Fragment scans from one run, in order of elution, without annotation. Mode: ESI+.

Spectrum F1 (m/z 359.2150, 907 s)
319.0587 Th, 100
107.0903 Th, 60
205.0860 Th, 50
187.0081 Th, 36
319.0386 Th, 33
115.0162 Th, 29
189.0472 Th, 27
155.0400 Th, 26
217.0426 Th, 26
319.2202 Th, 26

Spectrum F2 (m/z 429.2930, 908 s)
384.1584 Th, 100
334.2071 Th, 91
303.0490 Th, 84
338.2515 Th, 75
380.1680 Th, 72
103.0693 Th, 59

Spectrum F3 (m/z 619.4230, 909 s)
305.2158 Th, 100
593.3319 Th, 80
165.0497 Th, 76
330.9754 Th, 72
617.2551 Th, 72

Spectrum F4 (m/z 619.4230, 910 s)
619.4170 Th, 100
574.3474 Th, 42
279.1104 Th, 29
573.3849 Th, 27
175.9599 Th, 24
131.0163 Th, 22
538.9794 Th, 20
191.1742 Th, 19
238.9816 Th, 18
574.4019 Th, 18

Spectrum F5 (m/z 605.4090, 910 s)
574.8829 Th, 100
436.0688 Th, 67
239.1508 Th, 62
270.2470 Th, 60
322.1654 Th, 53
437.2206 Th, 47
438.2430 Th, 44

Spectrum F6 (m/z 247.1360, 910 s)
124.0844 Th, 100
124.0914 Th, 82
148.0875 Th, 31
107.0603 Th, 21
203.1219 Th, 10
230.1321 Th, 7
141.0165 Th, 7
134.0908 Th, 7
205.8910 Th, 7
138.0888 Th, 6
107.0672 Th, 6
162.9958 Th, 6
165.1101 Th, 6
219.0543 Th, 6
108.0693 Th, 5

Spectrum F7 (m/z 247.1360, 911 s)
124.0880 Th, 100
148.0902 Th, 25
125.0912 Th, 16
83.0653 Th, 15
148.0846 Th, 9
165.1166 Th, 8
108.0688 Th, 4
232.1223 Th, 4
66.0369 Th, 4
173.1297 Th, 3
207.0240 Th, 3
88.0250 Th, 3
115.0579 Th, 3
107.0638 Th, 3
163.0690 Th, 3
191.1620 Th, 3

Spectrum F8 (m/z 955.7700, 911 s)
955.7579 Th, 100
787.5537 Th, 6
742.7275 Th, 6
205.0594 Th, 5
938.5908 Th, 4
239.0918 Th, 4
343.9990 Th, 4
928.6043 Th, 4
849.1835 Th, 4
871.8120 Th, 3

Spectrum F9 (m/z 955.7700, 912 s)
955.7719 Th, 100
914.8025 Th, 8
741.8906 Th, 7
768.2122 Th, 6
928.6003 Th, 6
941.7731 Th, 6

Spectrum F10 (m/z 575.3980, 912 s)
575.4028 Th, 100
288.9803 Th, 8
141.9132 Th, 6
443.8393 Th, 6
181.0148 Th, 6
298.3421 Th, 6
348.1713 Th, 6

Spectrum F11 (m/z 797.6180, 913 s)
797.6282 Th, 100
517.3827 Th, 8
625.5055 Th, 6
645.8652 Th, 6
671.9315 Th, 5
769.4318 Th, 5
769.5094 Th, 5
771.4062 Th, 5

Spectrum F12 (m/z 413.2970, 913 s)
398.1989 Th, 100
353.1546 Th, 70
173.0645 Th, 58
243.1743 Th, 49
175.9495 Th, 26
235.1317 Th, 26
302.1090 Th, 26
335.2298 Th, 23

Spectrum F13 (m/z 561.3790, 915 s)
561.3833 Th, 100
286.9213 Th, 10
310.2152 Th, 9
173.0159 Th, 9
342.9657 Th, 9
126.9749 Th, 8
263.1569 Th, 8
341.1949 Th, 7
391.1108 Th, 7

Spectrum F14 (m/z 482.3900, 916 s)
441.2990 Th, 100
442.3023 Th, 23
89.0620 Th, 11
208.1068 Th, 10
87.0387 Th, 8
200.9753 Th, 7
207.1361 Th, 5
316.1778 Th, 5
133.0795 Th, 5
133.0859 Th, 5
239.1455 Th, 5
442.4983 Th, 5
140.9545 Th, 4
195.1333 Th, 4
283.1768 Th, 4
315.1586 Th, 4
393.2230 Th, 4

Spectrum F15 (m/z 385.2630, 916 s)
279.1440 Th, 100
253.1444 Th, 92
135.0764 Th, 84
378.9255 Th, 84
279.1601 Th, 80
208.0902 Th, 76
183.0132 Th, 72
262.0936 Th, 72
351.2245 Th, 72

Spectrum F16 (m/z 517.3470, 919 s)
515.4901 Th, 100
472.4371 Th, 39
163.1037 Th, 28
343.1817 Th, 18
257.1154 Th, 18
471.2098 Th, 17
390.9378 Th, 16
434.9858 Th, 16

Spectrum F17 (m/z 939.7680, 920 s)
939.7613 Th, 100
880.8112 Th, 14
894.6927 Th, 13
662.5485 Th, 6
396.9089 Th, 5
825.9192 Th, 4

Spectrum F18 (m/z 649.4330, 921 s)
261.2236 Th, 100
557.3364 Th, 91
497.9138 Th, 77
287.1495 Th, 70
352.2270 Th, 50
482.8040 Th, 48

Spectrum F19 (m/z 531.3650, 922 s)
252.9701 Th, 100
333.2045 Th, 82
234.1260 Th, 55
89.0590 Th, 53
446.9841 Th, 47

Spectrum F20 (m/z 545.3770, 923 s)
545.3699 Th, 100
513.3084 Th, 28
432.2760 Th, 21
319.0544 Th, 18
486.9698 Th, 18

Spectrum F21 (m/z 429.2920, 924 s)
411.2508 Th, 100
208.9927 Th, 60
131.0087 Th, 45
209.0119 Th, 45
253.1138 Th, 45
274.1580 Th, 45
384.1499 Th, 45
389.1197 Th, 45

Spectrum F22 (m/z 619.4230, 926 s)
83.0830 Th, 100
238.9857 Th, 100
422.0428 Th, 83
259.1214 Th, 67
451.2048 Th, 67

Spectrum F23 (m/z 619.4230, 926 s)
270.0686 Th, 100
547.3196 Th, 92
341.1276 Th, 88
259.1330 Th, 84
322.9793 Th, 76
536.9504 Th, 76
239.1523 Th, 72

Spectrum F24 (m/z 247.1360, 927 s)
124.0883 Th, 100
148.0944 Th, 15
148.0852 Th, 14
125.0891 Th, 7
107.0609 Th, 6
141.0148 Th, 5
178.1054 Th, 4
108.0681 Th, 3
146.1089 Th, 3
189.1067 Th, 3
135.0934 Th, 2
125.0966 Th, 2
105.0697 Th, 2
141.0082 Th, 2
162.0159 Th, 2
174.0691 Th, 2

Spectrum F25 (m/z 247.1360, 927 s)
124.0858 Th, 100
124.0922 Th, 69
125.0740 Th, 12
125.0844 Th, 9
125.0906 Th, 7
166.1299 Th, 7
107.0615 Th, 6
201.0519 Th, 6
219.0930 Th, 6
107.0704 Th, 5
173.1057 Th, 5
83.0542 Th, 4
148.0925 Th, 3
135.1013 Th, 3
189.1146 Th, 3
122.0649 Th, 3
165.1118 Th, 3

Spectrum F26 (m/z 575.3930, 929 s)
59.0666 Th, 100
235.2210 Th, 56
443.3058 Th, 41
264.2664 Th, 37
289.1225 Th, 34
123.1223 Th, 31
439.2102 Th, 28
355.0678 Th, 26
527.3215 Th, 25
177.1124 Th, 23

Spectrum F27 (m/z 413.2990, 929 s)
118.9684 Th, 100
173.0188 Th, 92
287.1603 Th, 88
407.3787 Th, 88
135.0007 Th, 83
243.1687 Th, 83
177.0471 Th, 75

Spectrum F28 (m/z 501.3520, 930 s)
295.1829 Th, 100
135.0882 Th, 71
483.3065 Th, 70
135.0810 Th, 43
247.1352 Th, 43
168.0452 Th, 42
456.2625 Th, 42
318.2066 Th, 35
483.2544 Th, 35
133.0792 Th, 33
277.1721 Th, 33
368.0794 Th, 33
208.9607 Th, 31
295.1699 Th, 31

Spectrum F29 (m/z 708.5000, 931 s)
663.4533 Th, 100
607.3890 Th, 84
608.3912 Th, 50
664.4678 Th, 37
664.4425 Th, 29
708.5063 Th, 18
551.3220 Th, 11
665.4799 Th, 7
551.3436 Th, 6
495.2694 Th, 6
609.3854 Th, 3
553.9141 Th, 3
562.5752 Th, 3
668.4605 Th, 3
664.6674 Th, 3
367.3381 Th, 3
408.9969 Th, 3
429.2771 Th, 3
309.1730 Th, 3
331.1749 Th, 2
497.2710 Th, 2
499.6733 Th, 2
552.3242 Th, 2
287.1302 Th, 2
441.3161 Th, 2
607.3427 Th, 2
495.2484 Th, 2
551.3009 Th, 2

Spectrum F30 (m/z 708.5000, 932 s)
663.4546 Th, 100
664.4603 Th, 43
607.3915 Th, 40
608.4023 Th, 23
607.4185 Th, 11
551.3279 Th, 9
552.3222 Th, 8
664.4947 Th, 7
708.4938 Th, 7
665.4723 Th, 6
608.3808 Th, 6
551.3468 Th, 6
495.2765 Th, 3
553.3491 Th, 2

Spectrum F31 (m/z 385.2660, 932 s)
385.2664 Th, 100
273.1184 Th, 95
211.1369 Th, 87
231.0635 Th, 66
283.1618 Th, 61
207.0607 Th, 53
197.1063 Th, 50
217.1017 Th, 50
87.0404 Th, 47
96.9212 Th, 47
173.0947 Th, 47
327.1969 Th, 47
344.1437 Th, 47

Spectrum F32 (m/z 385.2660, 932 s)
296.1457 Th, 100
207.1703 Th, 70
251.1688 Th, 70
345.2002 Th, 68
272.1345 Th, 59
345.1630 Th, 57
169.0451 Th, 54
123.0419 Th, 51

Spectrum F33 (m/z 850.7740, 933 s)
850.7635 Th, 100
495.9390 Th, 11
596.0054 Th, 9
637.2298 Th, 6
813.4542 Th, 6
197.2251 Th, 6
260.9444 Th, 5
816.2372 Th, 5
848.7886 Th, 5
714.9775 Th, 5
563.2502 Th, 5
648.0436 Th, 5
683.5415 Th, 5

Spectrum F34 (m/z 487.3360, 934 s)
418.2645 Th, 100
460.3031 Th, 82
233.1161 Th, 79
145.1016 Th, 76
266.8754 Th, 73
270.1429 Th, 67
479.2165 Th, 61
311.1949 Th, 55

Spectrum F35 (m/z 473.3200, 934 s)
471.3347 Th, 100
261.1083 Th, 49
130.0393 Th, 47
345.0160 Th, 40

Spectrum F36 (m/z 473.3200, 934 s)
219.0066 Th, 100
373.1915 Th, 59
201.1237 Th, 44
231.0746 Th, 36
349.1869 Th, 33
446.2209 Th, 30

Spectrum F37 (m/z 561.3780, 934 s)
449.3238 Th, 100
227.0291 Th, 79
229.0414 Th, 76
287.1608 Th, 61
398.1772 Th, 61
479.9221 Th, 55
516.2570 Th, 55

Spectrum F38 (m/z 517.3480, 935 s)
427.1474 Th, 100
363.9488 Th, 55
355.1406 Th, 48
156.0419 Th, 45

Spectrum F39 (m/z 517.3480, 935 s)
117.0356 Th, 100
324.9390 Th, 73
436.9747 Th, 67
254.0771 Th, 53
227.0229 Th, 45
377.0797 Th, 45
223.0904 Th, 39
285.2457 Th, 39
433.2182 Th, 37
481.1929 Th, 37
256.1390 Th, 35

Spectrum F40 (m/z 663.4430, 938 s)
551.3300 Th, 100
663.4504 Th, 98
608.3976 Th, 49
607.3823 Th, 45
607.4027 Th, 44
495.2691 Th, 43
551.3130 Th, 38
607.4266 Th, 15
552.3430 Th, 14
582.9686 Th, 10
495.2892 Th, 10
237.0826 Th, 9
618.2852 Th, 8
367.0442 Th, 7
439.1969 Th, 6
433.3075 Th, 6
346.2818 Th, 6
566.9329 Th, 6
581.9476 Th, 6
602.6392 Th, 6
377.1635 Th, 5
496.2597 Th, 5
552.3256 Th, 5
283.2528 Th, 5
383.1326 Th, 5
406.2253 Th, 5
495.2253 Th, 5
560.9226 Th, 5

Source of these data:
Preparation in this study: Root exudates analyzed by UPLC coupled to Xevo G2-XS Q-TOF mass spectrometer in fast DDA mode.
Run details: run type: pooled QC
Dataset: CoverCrop RootExudates LCMS/MS DDA
Repository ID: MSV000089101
